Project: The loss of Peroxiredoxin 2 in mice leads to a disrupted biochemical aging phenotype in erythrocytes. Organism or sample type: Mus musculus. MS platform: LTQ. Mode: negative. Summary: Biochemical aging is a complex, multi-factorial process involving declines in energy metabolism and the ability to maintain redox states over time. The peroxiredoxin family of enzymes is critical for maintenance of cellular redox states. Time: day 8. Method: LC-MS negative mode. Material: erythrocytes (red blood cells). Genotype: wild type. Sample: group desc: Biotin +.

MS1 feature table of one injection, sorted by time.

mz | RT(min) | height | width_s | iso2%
658.3 | 5.17 | 2.0e3 | 4 | -
522.5 | 5.17 | 2.0e3 | 3 | -
659.4 | 5.17 | 1.8e3 | 5 | -
291.2 | 5.18 | 1.1e4 | 4 | -
264.3 | 5.18 | 6.7e3 | 2 | -
656.3 | 5.18 | 4.0e3 | 3 | -
324.4 | 5.18 | 3.8e3 | 6 | -
423.4 | 5.18 | 3.7e3 | 5 | -
887.1 | 5.18 | 3.5e3 | 2 | -
509.3 | 5.18 | 3.1e3 | 4 | -
549.2 | 5.18 | 2.8e3 | 2 | -
846.8 | 5.18 | 2.8e3 | 3 | -
692.2 | 5.18 | 2.2e3 | 1 | -
763.5 | 5.18 | 1.4e3 | 4 | -
645.5 | 5.18 | 1.3e3 | 5 | -
217.1 | 5.19 | 4.9e3 | 7 | -
834.1 | 5.19 | 4.1e3 | 3 | -
488.4 | 5.19 | 3.8e3 | 5 | -
847.2 | 5.19 | 3.6e3 | 4 | -
458.3 | 5.19 | 3.1e3 | 3 | -
390.1 | 5.19 | 3.0e3 | 6 | -
846.2 | 5.19 | 2.8e3 | 7 | -
757.5 | 5.19 | 2.4e3 | 2 | -
758.3 | 5.19 | 2.3e3 | 2 | -
668.8 | 5.19 | 2.2e3 | 3 | -
830.6 | 5.19 | 2.1e3 | 4 | -
737.7 | 5.19 | 2.1e3 | 4 | -
420.2 | 5.19 | 1.8e3 | 3 | -
680.3 | 5.19 | 1.5e3 | 2 | -
416.3 | 5.19 | 7.0e3 | 2 | -
448.2 | 5.19 | 4.5e3 | 2 | -
130.2 | 5.19 | 4.4e3 | 20 | -
858.6 | 5.19 | 2.6e3 | 3 | -
640.5 | 5.19 | 2.2e3 | 2 | -
460.2 | 5.20 | 6.1e3 | 1 | -
459.5 | 5.20 | 4.7e3 | 6 | -
457.3 | 5.20 | 4.2e3 | 3 | -
447.3 | 5.20 | 3.1e3 | 3 | -
304.2 | 5.20 | 3.0e3 | 6 | -
534.1 | 5.20 | 2.9e3 | 4 | -
660.3 | 5.20 | 2.4e3 | 3 | -
713.3 | 5.20 | 2.3e3 | 8 | -
456.4 | 5.20 | 1.9e3 | 4 | -
320.5 | 5.21 | 1.2e4 | 5 | -
385.3 | 5.21 | 8.5e3 | 4 | -
426.8 | 5.21 | 8.2e3 | 3 | -
228.4 | 5.21 | 6.2e3 | 4 | -
391.3 | 5.21 | 5.9e3 | 6 | -
340.5 | 5.21 | 5.6e3 | 4 | -
396.6 | 5.21 | 3.3e3 | 3 | -
420.7 | 5.21 | 2.5e3 | 7 | -
567.6 | 5.21 | 2.3e3 | 3 | -
740.4 | 5.21 | 1.9e3 | 3 | -
398.3 | 5.21 | 1.5e4 | 2 | -
362.6 | 5.21 | 1.5e4 | 3 | -
678.1 | 5.21 | 7.6e3 | 2 | -
196.1 | 5.21 | 4.7e3 | 12 | -
442.7 | 5.21 | 4.4e3 | 4 | -
746.4 | 5.21 | 3.9e3 | 4 | -
623.1 | 5.21 | 3.4e3 | 2 | -
220.3 | 5.21 | 3.3e3 | 3 | -
625.2 | 5.21 | 2.6e3 | 3 | -
822.4 | 5.21 | 2.3e3 | 3 | -
400.4 | 5.22 | 8.1e3 | 4 | -
407.2 | 5.22 | 6.3e3 | 3 | -
415.3 | 5.22 | 5.9e3 | 4 | -
448.9 | 5.22 | 5.8e3 | 3 | -
833.8 | 5.22 | 5.7e3 | 3 | -
476.6 | 5.22 | 4.8e3 | 3 | -
441.5 | 5.22 | 3.3e3 | 4 | -
204.2 | 5.22 | 3.3e3 | 14 | -
538.5 | 5.22 | 2.4e3 | 4 | -
874.3 | 5.22 | 2.0e3 | 4 | -
711.4 | 5.22 | 1.6e3 | 3 | -
321.5 | 5.23 | 9.1e3 | 3 | -
393.2 | 5.23 | 9.1e3 | 2 | -
479.2 | 5.23 | 9.0e3 | 4 | -
650.1 | 5.23 | 6.9e3 | 3 | -
869.8 | 5.23 | 3.7e3 | 7 | -
510.0 | 5.23 | 3.5e3 | 2 | -
434.4 | 5.23 | 2.7e3 | 4 | -
551.3 | 5.23 | 2.7e3 | 3 | -
260.2 | 5.23 | 2.7e3 | 6 | -
835.5 | 5.23 | 2.6e3 | 2 | -
810.6 | 5.23 | 2.2e3 | 6 | -
392.2 | 5.23 | 7.2e3 | 5 | -
654.2 | 5.23 | 7.0e3 | 2 | -
394.3 | 5.23 | 4.5e3 | 2 | -
495.3 | 5.23 | 3.1e3 | 3 | -
652.0 | 5.23 | 2.6e3 | 2 | -
698.1 | 5.23 | 2.0e3 | 4 | -
270.3 | 5.24 | 1.1e4 | 3 | -
268.4 | 5.24 | 9.8e3 | 2 | -
438.2 | 5.24 | 7.3e3 | 2 | -
386.5 | 5.24 | 7.1e3 | 6 | -
499.4 | 5.24 | 6.8e3 | 3 | -
489.1 | 5.24 | 6.0e3 | 4 | -
508.3 | 5.24 | 5.7e3 | 2 | -
354.4 | 5.24 | 5.6e3 | 3 | -
519.4 | 5.24 | 5.0e3 | 5 | -
350.3 | 5.24 | 4.8e3 | 3 | -
154.2 | 5.24 | 4.0e3 | 4 | -
677.3 | 5.24 | 3.7e3 | 5 | -
422.4 | 5.24 | 3.3e3 | 4 | -
525.1 | 5.24 | 3.1e3 | 3 | -
618.3 | 5.24 | 3.0e3 | 3 | -
662.8 | 5.24 | 2.9e3 | 4 | -
569.5 | 5.24 | 2.7e3 | 7 | -
710.1 | 5.24 | 2.5e3 | 3 | -
760.4 | 5.25 | 1.6e4 | 2 | -
262.2 | 5.25 | 1.1e4 | 2 | -
459.8 | 5.25 | 1.1e4 | 2 | -
471.2 | 5.25 | 6.9e3 | 3 | -
374.3 | 5.25 | 5.5e3 | 2 | -
437.2 | 5.25 | 5.5e3 | 2 | -
500.2 | 5.25 | 4.9e3 | 4 | -
407.5 | 5.25 | 4.5e3 | 3 | -
466.5 | 5.25 | 4.3e3 | 2 | -
507.2 | 5.25 | 4.2e3 | 5 | -
790.9 | 5.25 | 4.0e3 | 3 | -
502.8 | 5.25 | 3.3e3 | 4 | -
694.6 | 5.25 | 2.3e3 | 2 | -
791.8 | 5.26 | 1.2e4 | 4 | -
480.1 | 5.26 | 1.2e4 | 3 | -
488.0 | 5.26 | 1.1e4 | 2 | -
487.0 | 5.26 | 1.1e4 | 3 | -
473.5 | 5.26 | 8.9e3 | 3 | -
316.5 | 5.26 | 8.3e3 | 3 | -
212.2 | 5.26 | 6.9e3 | 17 | -
518.5 | 5.26 | 6.6e3 | 5 | -
714.6 | 5.26 | 4.2e3 | 1 | -
832.6 | 5.26 | 4.0e3 | 6 | -
776.1 | 5.26 | 3.2e3 | 3 | -
595.5 | 5.26 | 3.2e3 | 3 | -
716.4 | 5.26 | 2.8e3 | 4 | -
621.4 | 5.26 | 2.5e3 | 3 | -
410.3 | 5.26 | 1.3e4 | 2 | -
730.3 | 5.26 | 1.1e4 | 3 | -
169.2 | 5.26 | 8.7e3 | 14 | -
416.4 | 5.26 | 8.3e3 | 4 | -
411.3 | 5.26 | 7.9e3 | 5 | -
465.1 | 5.26 | 7.7e3 | 6 | -
452.5 | 5.26 | 6.6e3 | 3 | -
762.5 | 5.26 | 6.0e3 | 3 | -
505.2 | 5.26 | 5.0e3 | 3 | -
252.3 | 5.26 | 5.0e3 | 4 | -
539.4 | 5.26 | 4.4e3 | 5 | -
870.3 | 5.26 | 4.1e3 | 2 | -
821.5 | 5.26 | 3.9e3 | 2 | -
683.1 | 5.26 | 3.8e3 | 3 | -
234.3 | 5.26 | 3.2e3 | 3 | -
555.5 | 5.26 | 2.8e3 | 3 | -
610.2 | 5.26 | 2.2e3 | 4 | -
533.2 | 5.27 | 1.1e4 | 3 | -
307.2 | 5.27 | 1.1e4 | 3 | -
356.2 | 5.27 | 9.4e3 | 11 | -
348.4 | 5.27 | 4.7e3 | 2 | -
408.4 | 5.27 | 4.5e3 | 5 | -
167.1 | 5.28 | 1.3e4 | 8 | -
104.2 | 5.28 | 9.6e3 | 24 | -
450.8 | 5.28 | 9.1e3 | 4 | -
370.4 | 5.28 | 7.7e3 | 5 | -
178.2 | 5.28 | 6.1e3 | 20 | -
140.3 | 5.28 | 6.1e3 | 4 | -
352.3 | 5.28 | 5.5e3 | 7 | -
288.3 | 5.28 | 5.4e3 | 3 | -
516.1 | 5.28 | 5.0e3 | 6 | -
286.4 | 5.28 | 1.5e4 | 2 | -
245.3 | 5.28 | 1.5e4 | 2 | -
306.2 | 5.28 | 1.5e4 | 2 | -
205.2 | 5.28 | 1.3e4 | 6 | -
546.1 | 5.28 | 1.3e4 | 2 | -
380.2 | 5.28 | 1.2e4 | 2 | -
414.9 | 5.28 | 1.1e4 | 5 | -
491.7 | 5.28 | 1.1e4 | 3 | -
156.2 | 5.28 | 1.1e4 | 2 | -
498.3 | 5.28 | 1.1e4 | 2 | -
886.8 | 5.28 | 1.1e4 | 1 | -
650.6 | 5.28 | 1.0e4 | 4 | -
423.2 | 5.28 | 9.7e3 | 4 | -
450.3 | 5.28 | 9.7e3 | 4 | -
822.2 | 5.28 | 9.5e3 | 3 | -
626.8 | 5.28 | 9.1e3 | 2 | -
872.2 | 5.28 | 8.8e3 | 4 | -
208.2 | 5.28 | 8.6e3 | 3 | -
844.4 | 5.28 | 8.6e3 | 2 | -
351.3 | 5.28 | 8.5e3 | 6 | -
324.1 | 5.28 | 7.7e3 | 3 | -
369.3 | 5.28 | 7.3e3 | 5 | -
617.2 | 5.28 | 7.2e3 | 2 | -
541.1 | 5.28 | 7.2e3 | 3 | -
678.1 | 5.28 | 6.7e3 | 3 | -
524.5 | 5.28 | 6.3e3 | 3 | -
794.6 | 5.28 | 6.3e3 | 5 | -
604.2 | 5.28 | 6.0e3 | 3 | -
576.7 | 5.28 | 5.7e3 | 3 | -
126.3 | 5.28 | 5.5e3 | 4 | -
231.0 | 5.29 | 1.5e4 | 2 | -
366.3 | 5.29 | 1.4e4 | 3 | -
193.3 | 5.29 | 1.4e4 | 3 | -
378.2 | 5.29 | 1.1e4 | 2 | -
174.2 | 5.29 | 9.9e3 | 4 | -
226.3 | 5.29 | 9.7e3 | 3 | -
659.1 | 5.29 | 9.3e3 | 2 | -
490.3 | 5.29 | 9.1e3 | 2 | -
665.2 | 5.29 | 8.6e3 | 2 | -
562.5 | 5.29 | 8.3e3 | 3 | -
809.5 | 5.29 | 8.2e3 | 4 | -
587.2 | 5.29 | 7.7e3 | 3 | -
142.2 | 5.29 | 7.0e3 | 4 | -
719.6 | 5.29 | 6.3e3 | 3 | -
772.9 | 5.29 | 6.3e3 | 2 | -
862.6 | 5.29 | 5.4e3 | 4 | -
246.0 | 5.29 | 4.5e3 | 5 | -
805.3 | 5.29 | 3.4e3 | 4 | -
469.7 | 5.29 | 3.2e3 | 3 | -
513.5 | 5.30 | 1.5e4 | 3 | -
393.7 | 5.30 | 1.4e4 | 2 | -
440.4 | 5.30 | 1.4e4 | 3 | -
237.2 | 5.30 | 1.2e4 | 4 | -
443.1 | 5.30 | 1.1e4 | 1 | -
515.1 | 5.30 | 1.0e4 | 3 | -
697.3 | 5.30 | 9.7e3 | 2 | -
434.4 | 5.30 | 7.8e3 | 2 | -
744.5 | 5.30 | 7.5e3 | 3 | -
433.4 | 5.30 | 7.4e3 | 5 | -
804.5 | 5.30 | 7.2e3 | 3 | -
128.1 | 5.30 | 5.9e3 | 2 | -
508.6 | 5.30 | 5.8e3 | 3 | -
622.8 | 5.30 | 5.6e3 | 3 | -
521.6 | 5.30 | 5.2e3 | 5 | -
702.6 | 5.30 | 4.5e3 | 3 | -
233.1 | 5.30 | 1.3e4 | 3 | -
471.5 | 5.30 | 1.2e4 | 3 | -
608.9 | 5.30 | 9.5e3 | 4 | -
544.1 | 5.30 | 6.2e3 | 4 | -
176.2 | 5.30 | 5.7e3 | 8 | -
461.5 | 5.31 | 1.2e4 | 3 | -
608.3 | 5.31 | 8.1e3 | 4 | -
527.4 | 5.31 | 6.5e3 | 3 | -
870.5 | 5.31 | 6.4e3 | 4 | -
835.3 | 5.31 | 5.6e3 | 4 | -
131.0 | 5.32 | 1.5e4 | 2 | -
388.2 | 5.32 | 1.5e4 | 3 | -
371.2 | 5.32 | 1.3e4 | 8 | -
458.3 | 5.32 | 9.5e3 | 8 | -
263.4 | 5.32 | 7.4e3 | 2 | -
436.9 | 5.32 | 6.4e3 | 5 | -
504.5 | 5.32 | 5.4e3 | 2 | -
535.7 | 5.32 | 4.3e3 | 3 | -
526.3 | 5.32 | 3.6e3 | 4 | -
429.3 | 5.32 | 1.3e4 | 1 | -
426.5 | 5.32 | 1.2e4 | 3 | -
395.0 | 5.32 | 1.2e4 | 3 | -
448.5 | 5.32 | 1.2e4 | 3 | -
833.3 | 5.32 | 7.5e3 | 3 | -
846.4 | 5.32 | 6.7e3 | 2 | -
234.3 | 5.32 | 5.8e3 | 1 | -
638.2 | 5.32 | 5.7e3 | 5 | -
695.3 | 5.32 | 5.2e3 | 4 | -
595.9 | 5.32 | 4.9e3 | 3 | -
722.8 | 5.32 | 4.8e3 | 5 | -
609.8 | 5.32 | 3.7e3 | 2 | -
783.7 | 5.32 | 2.0e3 | 2 | -
391.5 | 5.33 | 8.2e3 | 4 | -
691.7 | 5.33 | 6.4e3 | 1 | -
642.8 | 5.33 | 6.0e3 | 2 | -
108.1 | 5.33 | 4.9e3 | 9 | -
472.1 | 5.33 | 4.7e3 | 1 | -
668.2 | 5.33 | 2.9e3 | 2 | -
221.2 | 5.33 | 1.4e4 | 3 | -
180.2 | 5.33 | 1.3e4 | 3 | -
420.2 | 5.33 | 1.2e4 | 5 | -
659.7 | 5.33 | 1.2e4 | 2 | -
591.5 | 5.33 | 1.2e4 | 2 | -
181.2 | 5.33 | 1.1e4 | 3 | -
177.2 | 5.33 | 1.0e4 | 3 | -
396.2 | 5.33 | 8.8e3 | 4 | -
581.0 | 5.33 | 7.8e3 | 3 | -
479.7 | 5.33 | 7.5e3 | 4 | -
116.2 | 5.33 | 6.9e3 | 2 | -
831.1 | 5.33 | 6.6e3 | 3 | -
523.5 | 5.33 | 5.8e3 | 2 | -
588.6 | 5.33 | 5.8e3 | 4 | -
368.3 | 5.33 | 4.3e3 | 3 | -
477.0 | 5.33 | 4.2e3 | 3 | -
606.7 | 5.33 | 3.9e3 | 3 | -
826.5 | 5.33 | 3.1e3 | 4 | -
314.3 | 5.34 | 1.5e4 | 3 | -
570.7 | 5.34 | 1.3e4 | 2 | -
872.3 | 5.34 | 1.3e4 | 2 | -
424.3 | 5.34 | 1.2e4 | 3 | -
505.7 | 5.34 | 9.1e3 | 9 | -
573.3 | 5.34 | 8.8e3 | 2 | -
534.0 | 5.34 | 7.8e3 | 4 | -
724.2 | 5.34 | 7.7e3 | 3 | -
503.3 | 5.34 | 7.1e3 | 2 | -
224.2 | 5.34 | 6.3e3 | 3 | -
738.3 | 5.34 | 4.1e3 | 5 | -
551.6 | 5.34 | 3.8e3 | 2 | -
539.3 | 5.34 | 2.7e3 | 2 | -
759.1 | 5.35 | 1.5e4 | 2 | -
810.6 | 5.35 | 1.4e4 | 2 | -
495.4 | 5.35 | 1.3e4 | 2 | -
474.0 | 5.35 | 1.2e4 | 2 | -
501.2 | 5.35 | 1.2e4 | 2 | -
191.4 | 5.35 | 1.1e4 | 7 | -
599.5 | 5.35 | 1.1e4 | 2 | -
342.5 | 5.35 | 9.9e3 | 6 | -
236.4 | 5.35 | 9.0e3 | 2 | -
542.3 | 5.35 | 8.8e3 | 3 | -
451.3 | 5.35 | 8.5e3 | 9 | -
389.9 | 5.35 | 7.5e3 | 2 | -
118.1 | 5.35 | 5.8e3 | 15 | -
574.7 | 5.35 | 5.7e3 | 4 | -
471.5 | 5.35 | 4.9e3 | 3 | -
546.6 | 5.35 | 4.1e3 | 4 | -
367.3 | 5.35 | 1.5e4 | 3 | -
337.5 | 5.35 | 1.5e4 | 3 | -
351.6 | 5.35 | 1.4e4 | 2 | -
413.3 | 5.35 | 1.4e4 | 2 | -
358.6 | 5.35 | 1.3e4 | 4 | -
497.3 | 5.35 | 1.2e4 | 2 | -
310.3 | 5.35 | 1.1e4 | 3 | -
638.7 | 5.35 | 9.9e3 | 3 | -
274.2 | 5.35 | 9.4e3 | 3 | -
556.4 | 5.35 | 9.0e3 | 7 | -
289.1 | 5.35 | 8.6e3 | 4 | -
502.2 | 5.35 | 8.2e3 | 8 | -
871.4 | 5.35 | 7.8e3 | 4 | -
895.2 | 5.35 | 7.2e3 | 2 | -
624.8 | 5.35 | 7.0e3 | 4 | -
498.4 | 5.35 | 7.0e3 | 3 | -
435.1 | 5.35 | 6.5e3 | 6 | -
685.6 | 5.35 | 6.5e3 | 2 | -
336.3 | 5.35 | 6.0e3 | 2 | -
889.2 | 5.35 | 4.7e3 | 3 | -
204.3 | 5.35 | 4.2e3 | 2 | -
553.3 | 5.35 | 3.8e3 | 4 | -
751.7 | 5.35 | 2.8e3 | 4 | -
217.1 | 5.36 | 1.5e4 | 1 | -
219.2 | 5.36 | 1.1e4 | 3 | -
178.3 | 5.36 | 9.3e3 | 2 | -
681.1 | 5.36 | 8.2e3 | 4 | -
472.9 | 5.36 | 8.1e3 | 3 | -
836.5 | 5.36 | 7.9e3 | 5 | -
515.4 | 5.36 | 7.5e3 | 2 | -
537.3 | 5.36 | 7.5e3 | 3 | -
688.6 | 5.36 | 7.2e3 | 3 | -
247.2 | 5.36 | 6.7e3 | 5 | -
579.4 | 5.36 | 6.0e3 | 3 | -
809.8 | 5.36 | 6.0e3 | 4 | -
218.1 | 5.36 | 5.7e3 | 6 | -
109.1 | 5.37 | 1.3e4 | 17 | -
451.7 | 5.37 | 8.4e3 | 2 | -
818.2 | 5.37 | 4.1e3 | 3 | -
772.6 | 5.37 | 3.6e3 | 3 | -
265.3 | 5.37 | 1.2e4 | 2 | -
376.4 | 5.37 | 8.9e3 | 7 | -
344.2 | 5.37 | 8.7e3 | 4 | -
394.6 | 5.37 | 7.8e3 | 2 | -
260.0 | 5.37 | 7.5e3 | 9 | -
835.7 | 5.37 | 7.5e3 | 3 | -
704.2 | 5.37 | 4.2e3 | 3 | -
920.4 | 5.37 | 4.1e3 | 3 | -
677.6 | 5.37 | 4.0e3 | 3 | -
721.4 | 5.37 | 3.8e3 | 2 | -
593.4 | 5.37 | 3.6e3 | 3 | -
437.4 | 5.38 | 1.5e4 | 2 | -
323.3 | 5.38 | 1.3e4 | 5 | -
418.4 | 5.38 | 1.2e4 | 9 | -
488.4 | 5.38 | 9.0e3 | 2 | -
111.2 | 5.38 | 8.7e3 | 2 | -
360.5 | 5.38 | 7.8e3 | 4 | -
674.3 | 5.38 | 7.5e3 | 6 | -
691.5 | 5.38 | 7.0e3 | 5 | -
433.3 | 5.38 | 6.9e3 | 7 | -
736.5 | 5.38 | 6.0e3 | 9 | -
666.1 | 5.38 | 5.9e3 | 7 | -
869.7 | 5.38 | 5.6e3 | 4 | -
610.9 | 5.38 | 5.2e3 | 3 | -
538.5 | 5.38 | 5.0e3 | 2 | -
615.7 | 5.38 | 4.4e3 | 2 | -
522.7 | 5.38 | 3.9e3 | 2 | -
264.3 | 5.38 | 2.6e3 | 3 | -
425.1 | 5.38 | 1.2e4 | 4 | -
335.3 | 5.38 | 1.0e4 | 4 | -
719.8 | 5.38 | 8.7e3 | 7 | -
658.6 | 5.38 | 6.3e3 | 3 | -
566.4 | 5.38 | 4.5e3 | 2 | -
547.2 | 5.38 | 4.1e3 | 5 | -
262.3 | 5.38 | 3.6e3 | 3 | -
548.8 | 5.38 | 3.4e3 | 3 | -
453.4 | 5.39 | 1.5e4 | 1 | -
619.4 | 5.39 | 1.2e4 | 1 | -
660.0 | 5.39 | 1.2e4 | 3 | -
487.3 | 5.39 | 9.3e3 | 3 | -
679.9 | 5.39 | 8.5e3 | 3 | -
821.2 | 5.39 | 8.0e3 | 6 | -
485.3 | 5.39 | 7.8e3 | 3 | -
